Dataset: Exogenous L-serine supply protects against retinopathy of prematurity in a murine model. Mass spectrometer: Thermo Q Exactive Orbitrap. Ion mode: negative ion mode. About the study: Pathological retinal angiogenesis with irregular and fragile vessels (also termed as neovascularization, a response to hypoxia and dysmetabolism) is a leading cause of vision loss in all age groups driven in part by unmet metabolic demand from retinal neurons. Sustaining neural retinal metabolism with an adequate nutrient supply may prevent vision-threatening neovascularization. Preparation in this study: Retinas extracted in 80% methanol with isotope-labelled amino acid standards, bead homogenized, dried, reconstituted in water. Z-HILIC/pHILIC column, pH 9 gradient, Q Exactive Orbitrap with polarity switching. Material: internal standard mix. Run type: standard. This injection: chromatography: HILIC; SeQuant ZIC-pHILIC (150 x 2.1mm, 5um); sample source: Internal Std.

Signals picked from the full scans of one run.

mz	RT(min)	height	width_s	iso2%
187.000	9.72	1.3e4	8	-
169.050	9.72	1.1e4	8	-
199.072	9.72	8.9e3	17	-
213.077	9.72	6.8e3	29	-
182.046	9.72	6.8e3	21	-
207.087	9.72	6.1e3	18	-
257.114	9.72	6.1e3	33	-
251.104	9.72	5.9e3	18	-
226.072	9.72	5.5e3	33	-
175.061	9.74	3.2e4	10	-
198.077	9.74	2.4e4	24	-
149.045	9.74	2.3e4	11	-
216.088	9.74	2.2e4	19	-
173.082	9.74	2.1e4	13	-
201.077	9.74	1.5e4	10	-
183.066	9.74	1.4e4	18	-
203.092	9.74	1.4e4	10	-
196.061	9.74	1.4e4	19	-
143.035	9.74	1.3e4	11	-
117.019	9.74	1.1e4	21	-
174.066	9.74	1.1e4	17	-
142.040	9.74	1.1e4	18	-
230.103	9.74	9.7e3	32	-
158.034	9.74	8.0e3	29	-
150.029	9.74	7.7e3	8	-
197.082	9.74	6.5e3	26	-
462.304	9.74	5.7e3	49	-
117.044	9.74	5.6e3	66	-
158.054	9.74	5.5e3	35	-
92.032	9.74	5.5e3	22	-
187.080	9.74	5.5e3	29	-
165.056	9.77	2.9e4	10	-
78.384	9.77	6.8e3	55	-
296.049	9.79	2.4e4	10	-
331.071	9.79	1.0e4	7	-
267.159	9.79	7.4e3	7	-
146.964	9.81	8.1e3	29	-
84.700	9.81	6.5e3	18	-
121.081	9.83	1.1e4	15	-
318.039	9.86	1.8e4	18	-
180.065	9.86	1.1e4	14	-
363.055	9.86	8.3e3	12	-
188.086	9.86	6.9e3	11	-
228.048	9.88	3.5e4	15	-
165.039	9.88	2.8e4	33	-
211.072	9.88	1.4e4	24	-
173.045	9.88	9.5e3	19	-
334.013	9.88	9.0e3	19	-
442.035	9.88	8.4e3	12	-
140.045	9.88	6.0e3	43	-
176.056	9.88	5.8e3	32	-
154.061	9.88	5.7e3	50	-
419.150	9.91	1.8e4	11	-
127.076	9.91	1.6e4	14	-
106.020	9.91	1.3e4	12	-
117.019	9.91	1.1e4	11	-
441.131	9.91	1.1e4	11	-
275.070	9.91	9.4e3	12	-
447.139	9.91	8.9e3	10	-
115.039	9.91	8.8e3	11	-
245.042	9.91	5.8e3	25	-
172.069	9.93	2.1e4	12	-
425.158	9.93	1.9e4	12	-
187.061	9.93	1.6e4	19	-
368.029	9.93	1.5e4	16	-
268.041	9.93	1.4e4	21	-
402.172	9.93	1.1e4	11	-
246.050	9.93	1.1e4	12	-
192.097	9.93	7.3e3	11	-
293.178	9.93	6.4e3	94	-
154.911	9.93	6.2e3	12	-
135.970	9.93	5.9e3	48	-
99.053	9.93	5.7e3	10	-
221.917	9.93	5.5e3	108	-
149.045	9.95	2.3e4	23	-
290.052	9.95	1.3e4	15	-
312.022	9.95	6.0e3	14	-
207.087	9.95	5.9e3	16	-
69.008	9.95	5.9e3	32	-
463.114	9.95	5.5e3	8	-
408.022	9.97	7.1e3	17	-
172.997	10.04	1.2e4	40	-
119.039	10.04	7.8e3	54	-
154.981	10.04	7.2e3	59	-
313.174	10.06	6.8e3	87	-
106.020	10.09	1.0e4	10	-
175.061	10.11	2.8e4	11	-
133.039	10.11	1.2e4	10	-
173.046	10.11	9.2e3	29	-
151.061	10.11	6.8e3	12	-
180.076	10.11	5.7e3	22	-
161.046	10.13	1.1e4	36	-
157.988	10.16	7.1e3	74	-
346.055	10.18	3.2e4	8	-
134.046	10.18	1.5e4	12	-
235.947	10.22	2.0e4	10	-
118.992	10.22	7.8e3	39	-
178.933	10.22	7.7e3	42	-
76.957	10.22	6.4e3	54	-
187.980	10.25	2.9e4	8	-
191.055	10.25	2.3e4	10	-
159.008	10.27	1.2e4	80	-
332.883	10.27	7.5e3	47	-
84.019	10.27	7.0e3	14	-
309.152	10.29	5.9e3	46	-
175.061	10.32	1.7e4	24	-
149.045	10.32	1.7e4	15	-
187.061	10.32	1.4e4	24	-
283.030	10.32	1.0e4	46	-
156.950	10.32	1.0e4	80	-
106.020	10.32	8.8e3	8	-
113.023	10.32	8.8e3	14	-
262.906	10.32	8.3e3	40	-
181.013	10.34	1.8e4	7	-
172.915	10.34	1.5e4	23	-
71.013	10.34	1.2e4	10	-
358.879	10.34	7.2e3	60	-
154.911	10.34	6.7e3	39	-
167.056	10.34	5.5e3	28	-
84.950	10.36	7.7e3	204	-
136.862	10.41	7.2e3	14	-
268.907	10.41	7.1e3	77	-
232.895	10.41	5.7e3	85	-
94.996	10.43	2.5e4	18	-
258.968	10.43	6.9e3	33	-
316.877	10.43	6.8e3	39	-
294.902	10.43	6.0e3	59	-
188.964	10.45	1.7e4	75	-
106.060	10.45	8.4e3	25	-
119.039	10.45	7.8e3	52	-
256.913	10.45	7.7e3	40	-
147.028	10.48	2.8e4	28	-
204.912	10.48	2.5e4	77	-
176.928	10.48	1.9e4	77	-
189.077	10.48	1.6e4	14	-
216.920	10.48	1.4e4	32	-
168.947	10.48	1.0e4	76	-
300.903	10.48	7.6e3	43	-
190.929	10.48	5.7e3	43	-
188.938	10.50	2.3e4	73	-
337.076	10.50	2.2e4	8	-
228.931	10.50	1.8e4	70	-
174.039	10.50	7.8e3	8	-
228.957	10.50	6.4e3	71	-
180.990	10.50	5.9e3	43	-
244.905	10.52	1.2e4	70	-
149.045	10.52	1.1e4	15	-
196.053	10.52	9.9e3	142	-
196.061	10.52	6.7e3	12	-
222.925	10.52	6.4e3	48	-
210.912	10.55	2.1e4	77	-
194.995	10.55	1.3e4	10	-
250.905	10.55	1.1e4	70	-
335.901	10.55	6.0e3	149	-
156.954	10.59	2.2e4	73	-
172.916	10.59	1.4e4	22	-
192.902	10.59	9.2e3	53	-
145.051	10.62	3.4e4	12	-
162.959	10.62	3.2e4	74	-
178.982	10.62	2.9e4	194	-
256.960	10.62	2.5e4	138	-
234.931	10.62	2.2e4	74	-
222.914	10.62	1.6e4	42	-
370.868	10.62	1.4e4	50	-
254.905	10.62	1.3e4	46	-
195.938	10.62	1.3e4	62	-
136.862	10.62	1.2e4	11	-
177.039	10.62	1.1e4	37	-
238.888	10.62	7.3e3	26	-
196.935	10.62	7.0e3	73	-
166.956	10.62	6.0e3	142	-
178.962	10.62	5.5e3	66	-
103.998	10.64	5.8e3	117	-
304.927	10.66	1.3e4	86	-
226.949	10.66	7.5e3	98	-
270.879	10.66	5.8e3	70	-
161.044	10.68	3.3e4	10	-
131.035	10.68	3.0e4	15	-
172.916	10.68	1.6e4	7	-
172.998	10.68	1.2e4	18	-
101.023	10.68	1.1e4	45	-
182.995	10.68	1.0e4	10	-
220.886	10.68	7.1e3	53	-
156.008	10.68	6.1e3	6	-
76.957	10.68	5.6e3	21	-
244.960	10.73	1.7e4	199	-
266.026	10.73	1.1e4	12	-
207.864	10.73	7.0e3	63	-
129.018	10.75	2.3e4	23	-
111.970	10.75	1.4e4	10	-
187.107	10.75	1.3e4	146	-
337.998	10.75	7.7e3	10	-
316.016	10.75	5.8e3	9	-
331.997	10.75	5.6e3	11	-
294.034	10.78	2.8e4	9	-
263.128	10.78	2.7e4	12	-
128.938	10.78	6.5e3	96	-
260.008	10.78	5.9e3	10	-
204.051	10.78	5.7e3	15	-
205.070	10.80	3.3e4	15	-
203.868	10.80	2.8e4	166	-
214.968	10.80	1.3e4	8	-
119.065	10.80	9.1e3	15	-
154.911	10.80	7.4e3	62	-
118.992	10.80	7.4e3	36	-
175.953	10.80	6.7e3	84	-
94.962	10.82	2.5e4	24	-
145.013	10.82	1.9e4	9	-
148.972	10.82	1.1e4	98	-
298.023	10.82	7.1e3	15	-
323.167	10.82	6.7e3	80	-
78.384	10.82	6.0e3	33	-
209.826	10.82	5.8e3	105	-
279.232	10.82	5.8e3	69	-
145.051	10.84	3.3e4	8	-
94.996	10.84	2.5e4	13	-
323.027	10.84	2.0e4	9	-
294.764	10.84	1.4e4	60	-
136.862	10.84	9.3e3	16	-
311.294	10.84	5.7e3	37	-
87.008	10.87	1.6e4	27	-
198.990	10.87	1.4e4	98	-
73.028	10.87	1.2e4	16	-
283.800	10.87	9.3e3	37	-
149.045	10.87	7.6e3	18	-
84.701	10.87	6.2e3	20	-
185.110	10.87	6.2e3	33	-
205.866	10.89	2.5e4	152	-
187.865	10.89	1.9e4	62	-
285.798	10.89	1.1e4	59	-
295.769	10.89	1.0e4	66	-
292.766	10.89	8.7e3	37	-
216.920	10.89	8.7e3	8	-
197.996	10.89	7.2e3	131	-
78.384	10.89	6.3e3	29	-
191.018	10.91	3.0e4	20	-
207.829	10.91	2.9e4	102	-
163.023	10.91	1.2e4	55	-
294.887	10.91	1.1e4	27	-
170.051	10.91	1.1e4	19	-
175.023	10.91	9.4e3	30	-
184.993	10.91	9.1e3	100	-
276.798	10.91	5.7e3	45	-
168.004	10.91	5.5e3	99	-
198.864	10.93	3.5e4	106	-
161.008	10.93	9.1e3	5	-
76.981	10.93	6.6e3	55	-
172.024	10.93	6.5e3	8	-
205.971	10.96	2.3e4	8	-
662.101	10.96	6.8e3	12	-
181.070	10.98	2.4e4	14	-
225.957	10.98	1.1e4	10	-
296.762	10.98	9.8e3	34	-
202.972	10.98	7.5e3	7	-
101.005	10.98	6.3e3	70	-
197.992	11.00	1.8e4	139	-
293.890	11.00	1.7e4	74	-
216.920	11.00	1.1e4	14	-
116.898	11.00	6.0e3	70	-
162.077	11.00	5.8e3	22	-
235.169	11.00	5.5e3	124	-
135.066	11.00	5.5e3	19	-
94.996	11.02	2.5e4	19	-
185.867	11.02	1.9e4	90	-
136.935	11.02	1.2e4	139	-
311.900	11.02	1.1e4	77	-
154.981	11.02	9.2e3	24	-
312.898	11.02	7.9e3	76	-
84.700	11.02	5.7e3	18	-
267.232	11.02	5.5e3	19	-
120.019	11.05	2.4e4	26	-
175.061	11.05	1.4e4	7	-
210.077	11.05	6.2e3	22	-
116.024	11.05	5.8e3	19	-
130.040	11.07	2.1e4	14	-
171.066	11.07	2.0e4	14	-
90.008	11.07	1.6e4	22	-
159.066	11.07	1.5e4	14	-
133.039	11.07	6.8e3	17	-
354.865	11.07	6.5e3	69	-
180.990	11.07	6.2e3	20	-
166.053	11.09	3.6e4	79	-
228.914	11.09	1.0e4	76	-
154.911	11.09	6.7e3	15	-
76.957	11.09	6.4e3	19	-
172.916	11.14	1.4e4	14	-
118.992	11.14	7.7e3	15	-
267.071	11.16	1.8e4	28	-
206.836	11.16	9.9e3	124	-
321.100	11.16	6.0e3	55	-
137.939	11.16	5.8e3	81	-
168.026	11.18	1.3e4	14	-
168.979	11.18	1.2e4	84	-
348.006	11.18	9.5e3	11	-
221.919	11.18	5.5e3	54	-
171.005	11.21	3.0e4	10	-
214.033	11.21	2.9e4	10	-
128.034	11.21	2.6e4	10	-
229.011	11.21	2.4e4	19	-
102.055	11.21	2.1e4	13	-
235.952	11.21	1.7e4	201	-
326.024	11.21	1.3e4	10	-
327.107	11.21	1.3e4	7	-
208.016	11.21	1.3e4	11	-
280.005	11.21	1.2e4	10	-
404.001	11.21	1.1e4	8	-
349.089	11.21	1.0e4	7	-
154.062	11.21	9.9e3	10	-
200.958	11.21	8.8e3	7	-
371.071	11.21	7.4e3	7	-
230.007	11.21	7.1e3	10	-
72.992	11.21	6.1e3	83	-
181.013	11.23	3.1e4	7	-
131.035	11.23	2.9e4	6	-
190.014	11.23	1.8e4	11	-
117.018	11.23	1.7e4	10	-
137.023	11.23	1.1e4	7	-
248.008	11.23	9.3e3	13	-
164.034	11.23	6.6e3	42	-
295.979	11.23	5.8e3	11	-
152.092	11.25	1.1e4	8	-
200.985	11.28	3.2e4	7	-
103.002	11.28	2.1e4	13	-
205.070	11.28	2.0e4	19	-
312.088	11.28	1.1e4	19	-
119.039	11.28	7.8e3	26	-
136.036	11.30	2.8e4	22	-
154.011	11.30	1.8e4	11	-
174.995	11.30	1.1e4	8	-
297.070	11.30	1.1e4	8	-
139.043	11.30	8.2e3	19	-
192.997	11.30	8.0e3	8	-
136.042	11.30	7.9e3	21	-
311.005	11.30	7.2e3	19	-
334.070	11.30	6.4e3	12	-
332.987	11.32	5.9e3	19	-
166.997	11.35	1.2e4	8	-
143.914	11.35	6.5e3	29	-
264.986	11.35	6.1e3	7	-
76.981	11.35	5.9e3	19	-
152.985	11.37	1.6e4	10	-
137.026	11.37	1.4e4	160	-
136.862	11.37	8.1e3	35	-
287.797	11.37	5.6e3	18	-
71.013	11.39	9.9e3	28	-
118.992	11.39	7.7e3	47	-
152.024	11.42	9.7e3	8	-
210.027	11.42	7.3e3	10	-
347.039	11.48	6.1e3	15	-
88.039	11.51	3.4e4	22	-
175.061	11.51	1.5e4	6	-
199.014	11.51	1.5e4	10	-
149.045	11.51	1.1e4	8	-
137.010	11.51	9.8e3	18	-
80.973	11.51	9.4e3	7	-
158.950	11.51	8.4e3	8	-
119.029	11.51	7.3e3	19	-
194.003	11.51	5.8e3	11	-
134.016	11.53	1.8e4	40	-
118.917	11.53	1.1e4	57	-
137.069	11.53	9.3e3	10	-
283.090	11.53	7.8e3	7	-
292.059	11.53	6.3e3	19	-
84.700	11.53	5.9e3	22	-
77.027	11.55	2.8e4	11	-
375.003	11.55	1.6e4	13	-
122.057	11.55	1.6e4	13	-
163.052	11.55	1.4e4	15	-
118.049	11.55	1.3e4	19	-
298.025	11.55	1.2e4	10	-
297.767	11.55	8.5e3	119	-
185.034	11.55	8.2e3	15	-
207.042	11.55	7.5e3	14	-
114.018	11.55	6.2e3	33	-
305.072	11.55	5.7e3	8	-
82.953	11.58	1.8e4	283	-
319.007	11.58	1.1e4	14	-
299.022	11.58	1.0e4	13	-
179.017	11.58	7.6e3	14	-
339.072	11.58	6.7e3	14	-
251.006	11.60	8.7e3	14	-
155.035	11.60	6.8e3	21	-
224.093	11.60	5.6e3	8	-
90.008	11.62	3.7e4	40	-
120.019	11.62	2.5e4	42	-
172.061	11.62	2.3e4	52	-
189.077	11.62	2.2e4	45	-
198.077	11.62	2.0e4	42	-
116.024	11.62	1.9e4	32	-
146.071	11.62	1.8e4	48	-
108.038	11.62	1.8e4	31	-
184.061	11.62	1.4e4	42	-
158.046	11.62	1.4e4	45	-
201.077	11.62	1.2e4	63	-
96.055	11.62	1.2e4	31	-
228.088	11.62	1.1e4	47	-
204.088	11.62	1.1e4	38	-
200.093	11.62	1.1e4	57	-
119.060	11.62	1.1e4	56	-
196.061	11.62	8.9e3	46	-
